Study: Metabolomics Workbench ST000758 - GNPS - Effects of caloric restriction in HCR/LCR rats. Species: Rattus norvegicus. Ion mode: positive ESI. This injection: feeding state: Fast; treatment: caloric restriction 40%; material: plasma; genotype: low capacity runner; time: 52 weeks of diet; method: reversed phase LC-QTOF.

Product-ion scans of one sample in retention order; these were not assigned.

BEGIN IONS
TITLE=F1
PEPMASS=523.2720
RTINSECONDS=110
184.0728 100
505.3488 58
185.0757 31
104.1070 27
105.1098 7
340.2934 6
521.6836 6
124.9990 6
86.0968 5
446.2744 3
END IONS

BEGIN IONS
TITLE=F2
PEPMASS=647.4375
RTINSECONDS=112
343.1939 100
184.0731 22
361.2053 7
185.0752 4
END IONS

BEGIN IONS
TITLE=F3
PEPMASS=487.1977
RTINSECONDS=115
487.1997 100
219.0534 11
353.1228 5
428.2897 4
353.1388 3
384.2532 2
427.2773 1
184.0728 1
367.1350 1
383.1852 1
428.2709 1
478.3135 1
383.2040 1
299.1780 1
59.0626 1
END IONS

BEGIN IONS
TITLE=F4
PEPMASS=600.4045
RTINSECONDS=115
320.1969 100
544.3383 97
319.1948 90
338.2102 22
337.2054 22
184.0729 17
526.3246 8
527.2896 4
104.1077 4
415.2555 4
END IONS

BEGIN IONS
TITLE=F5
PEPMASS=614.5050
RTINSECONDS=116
415.2541 100
133.0858 27
177.1116 17
597.4553 14
89.0605 12
221.1390 6
371.2283 6
327.2008 4
END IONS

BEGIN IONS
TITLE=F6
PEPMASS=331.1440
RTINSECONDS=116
235.1463 100
220.1241 70
331.1449 38
205.1001 13
313.1368 10
223.1467 9
281.1051 8
149.0236 8
206.1065 8
295.2275 8
91.0551 7
236.1566 6
219.1191 4
95.0844 4
195.1106 4
299.1130 4
207.1171 3
237.1622 3
END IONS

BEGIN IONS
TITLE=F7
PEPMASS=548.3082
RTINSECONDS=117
184.0731 100
530.3604 50
104.1074 29
531.2745 19
489.2400 16
119.0847 6
86.0966 5
546.6129 4
124.9989 4
365.3036 4
258.1093 3
END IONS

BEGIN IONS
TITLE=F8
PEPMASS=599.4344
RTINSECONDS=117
319.1946 100
599.4370 72
337.2052 21
512.3668 11
526.2939 10
470.2273 9
482.3602 5
459.2613 5
219.1756 5
184.0740 5
453.2030 5
511.3665 5
479.1796 3
END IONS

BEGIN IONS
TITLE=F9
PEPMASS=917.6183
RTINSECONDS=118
917.6287 100
616.1848 33
899.5048 32
881.5923 30
510.3748 17
104.1092 13
765.0568 10
777.5190 8
777.4837 8
615.1736 7
587.3317 7
879.5883 5
637.1735 5
510.3577 4
480.3181 4
899.5809 3
899.6105 3
863.5614 3
858.4551 3
777.3814 3
184.0798 2
734.4763 2
637.3819 2
586.3290 2
END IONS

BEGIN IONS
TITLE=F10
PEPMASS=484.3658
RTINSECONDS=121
484.3694 100
285.1812 19
284.1785 16
467.3863 13
283.1754 9
133.0862 5
104.1082 5
89.0606 4
184.0751 3
177.1114 2
134.0899 2
105.1107 2
178.1145 2
135.0901 2
467.2274 2
179.1165 1
467.3355 1
90.0642 1
186.0764 1
185.0784 1
449.3289 1
466.3472 1
304.2222 1
320.1993 1
125.0000 1
195.1205 1
241.1530 1
91.0662 1
482.8139 1
196.1242 1
END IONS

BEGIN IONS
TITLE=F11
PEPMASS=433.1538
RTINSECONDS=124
433.1535 100
377.0907 21
335.1769 12
321.0279 11
223.0507 9
279.1137 9
271.2043 6
215.1433 5
244.9966 5
147.1156 4
159.0801 2
57.0725 2
416.2171 1
241.0634 1
243.1737 1
213.1655 1
205.0419 1
147.0195 1
119.0849 1
193.0403 1
END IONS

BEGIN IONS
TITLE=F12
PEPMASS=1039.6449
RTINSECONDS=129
508.3747 100
509.3783 80
1039.6461 33
533.2780 27
532.2745 24
534.2819 19
550.3041 13
549.3053 11
531.2722 9
551.3099 7
END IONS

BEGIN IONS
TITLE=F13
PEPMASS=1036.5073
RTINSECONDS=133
531.2742 100
548.2994 45
1036.5071 35
397.2024 6
119.0860 4
END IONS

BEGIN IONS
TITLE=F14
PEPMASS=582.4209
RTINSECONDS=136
524.3701 100
184.0733 36
582.4282 12
506.3592 3
END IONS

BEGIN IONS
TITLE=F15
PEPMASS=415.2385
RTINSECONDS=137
295.1945 100
313.2048 41
355.2146 22
373.2263 9
331.2118 4
END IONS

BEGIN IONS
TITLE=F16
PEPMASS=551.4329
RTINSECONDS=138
534.2885 100
295.1933 83
184.0730 82
313.2047 44
185.0764 20
119.0850 20
384.3298 13
414.1997 12
120.0890 12
238.1682 10
533.3739 9
309.1335 6
237.1591 6
133.0648 5
400.2150 5
135.0824 5
331.2166 5
492.2910 4
END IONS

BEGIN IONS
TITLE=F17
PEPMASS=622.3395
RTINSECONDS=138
622.3394 100
562.3164 10
506.2916 8
184.0737 5
459.2170 3
447.2215 3
104.1069 3
503.2464 3
477.2339 2
162.9477 1
296.0627 1
542.4390 1
506.3707 1
592.3607 1
524.3682 1
236.9846 1
282.0410 1
524.3055 1
323.2285 1
END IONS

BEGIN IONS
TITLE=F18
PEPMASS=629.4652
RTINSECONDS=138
416.2583 100
415.2538 77
133.0861 34
612.4766 23
177.1122 18
89.0607 15
134.0891 9
221.1380 7
178.1141 7
413.1602 5
372.2316 4
371.2283 4
627.4789 4
END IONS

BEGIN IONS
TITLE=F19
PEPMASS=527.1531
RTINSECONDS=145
184.0732 100
509.3701 67
185.0758 56
186.0775 55
104.1076 31
524.3712 26
105.1109 13
508.3670 12
187.0811 11
506.3593 9
86.0988 7
341.3047 7
125.0002 6
344.3170 6
343.3129 5
106.1119 4
507.3579 4
127.0048 4
END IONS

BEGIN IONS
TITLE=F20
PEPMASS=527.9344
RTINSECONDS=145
509.3700 100
184.0737 100
186.0783 55
185.0761 55
524.3719 46
525.3724 45
104.1081 28
105.1115 17
187.0809 16
472.3089 12
125.0005 12
86.0988 11
471.3174 6
450.2967 6
510.3593 6
260.1199 6
106.1120 5
428.2901 5
343.3053 5
87.0994 5
END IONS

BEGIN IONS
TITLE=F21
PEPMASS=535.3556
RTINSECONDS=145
535.3572 100
524.3720 55
506.3602 28
487.2805 23
104.1078 10
184.0733 9
526.3505 8
490.3159 8
508.3262 7
341.3074 4
447.2886 2
356.2045 2
240.0994 2
86.0973 2
505.8233 2
330.0351 2
END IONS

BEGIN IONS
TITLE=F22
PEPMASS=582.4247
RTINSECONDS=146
524.3727 100
184.0737 11
582.4253 10
506.3604 7
END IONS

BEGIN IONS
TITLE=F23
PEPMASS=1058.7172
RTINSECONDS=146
1058.7234 100
1047.7324 23
524.3710 7
546.3538 3
1048.7412 2
538.3853 1
1055.3126 1
506.3585 1
797.0350 1
525.3763 1
END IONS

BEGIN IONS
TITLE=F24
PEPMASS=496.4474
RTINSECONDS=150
283.1760 100
479.3944 30
133.0859 24
89.0608 15
177.1118 13
184.0739 4
239.1490 3
195.1223 3
END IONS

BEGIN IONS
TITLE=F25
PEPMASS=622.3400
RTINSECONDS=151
622.3391 100
184.0728 25
562.3170 11
506.2921 6
104.1074 4
459.2166 3
503.2447 3
447.2134 2
477.2296 2
162.9462 1
524.3676 1
END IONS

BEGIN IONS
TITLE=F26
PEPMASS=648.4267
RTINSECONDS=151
648.4224 100
184.0728 20
588.3343 3
532.3088 1
524.3707 1
104.1092 1
349.2466 1
547.3748 1
END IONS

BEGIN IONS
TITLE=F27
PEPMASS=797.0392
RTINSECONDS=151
797.0386 100
546.3534 36
524.3728 35
506.3626 6
184.0743 5
104.1071 4
487.2802 4
550.3888 2
626.2956 2
785.4420 1
535.3531 1
END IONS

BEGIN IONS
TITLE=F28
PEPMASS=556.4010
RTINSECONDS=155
556.3956 100
497.3205 37
433.1564 7
526.8115 7
371.2326 7
367.3229 6
371.0987 5
104.1055 4
539.1907 4
453.2930 4
539.3378 3
279.1148 3
357.0635 3
532.3638 3
435.1512 3
506.3576 2
240.1019 2
539.2849 2
283.0392 2
497.2859 2
215.1490 2
373.1091 2
356.0681 2
335.1762 2
184.0805 2
163.0230 2
532.3899 1
506.3762 1
503.4152 1
END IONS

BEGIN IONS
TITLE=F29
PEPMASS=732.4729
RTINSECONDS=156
732.4795 100
184.0716 9
673.3973 8
614.1815 7
714.4810 5
613.3615 4
637.3156 4
702.2927 4
670.3118 4
644.3075 4
581.2410 3
672.2308 3
670.3428 3
525.1785 2
367.3364 2
714.4462 2
659.2848 2
350.1844 2
504.3609 2
489.3645 2
86.0975 2
441.2395 2
672.2513 1
690.1239 1
549.4053 1
546.3331 1
672.4300 1
END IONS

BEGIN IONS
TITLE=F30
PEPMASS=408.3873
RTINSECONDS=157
195.1236 100
391.3440 60
133.0869 19
89.0614 17
177.1129 5
151.0961 4
149.0229 3
END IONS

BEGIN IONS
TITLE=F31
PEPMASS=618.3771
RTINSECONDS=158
618.3785 100
88.1130 29
531.2750 9
559.1711 5
601.2852 3
397.2041 2
601.4236 1
483.3683 1
119.0838 1
END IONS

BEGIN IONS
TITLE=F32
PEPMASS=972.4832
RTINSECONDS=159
637.3043 100
654.3315 31
972.4815 19
581.2432 17
638.3098 5
END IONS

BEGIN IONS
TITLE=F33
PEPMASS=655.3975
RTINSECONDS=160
638.3074 100
582.2452 39
581.2430 17
526.1840 15
637.3049 10
525.1809 8
393.0874 4
337.0257 4
394.0911 4
639.9617 3
470.1219 3
END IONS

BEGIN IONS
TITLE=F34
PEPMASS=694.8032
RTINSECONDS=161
637.3030 100
694.8040 93
686.2928 47
581.2415 33
656.2808 28
579.5314 23
59.0635 15
665.2861 9
525.1773 9
184.0755 6
658.2488 5
686.7946 5
677.4128 4
END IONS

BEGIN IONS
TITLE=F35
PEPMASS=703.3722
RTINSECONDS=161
661.3230 100
643.3109 93
662.2943 13
703.3740 8
184.0747 4
679.3378 3
END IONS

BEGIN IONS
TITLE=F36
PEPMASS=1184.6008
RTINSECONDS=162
531.2744 100
1184.5966 44
548.3003 10
637.3059 9
397.2009 5
654.3326 3
END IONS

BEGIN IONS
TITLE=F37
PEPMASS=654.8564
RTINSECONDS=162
637.3033 100
581.2412 81
638.3093 58
525.1796 27
582.2467 22
337.0240 10
393.0866 10
469.1178 6
526.1832 5
END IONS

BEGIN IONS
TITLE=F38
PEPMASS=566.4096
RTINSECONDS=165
566.4171 100
510.3531 91
184.0741 24
492.3449 10
104.1086 5
506.3549 4
508.3764 3
END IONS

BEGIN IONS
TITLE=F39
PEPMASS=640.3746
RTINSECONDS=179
640.3785 100
102.1283 26
605.3768 6
367.3501 4
554.2581 2
413.2774 1
60.0843 1
104.1096 1
END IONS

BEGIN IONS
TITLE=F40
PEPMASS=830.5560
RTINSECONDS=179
830.5535 100
812.5388 33
184.0730 12
794.5316 7
712.4602 2
620.3840 1
END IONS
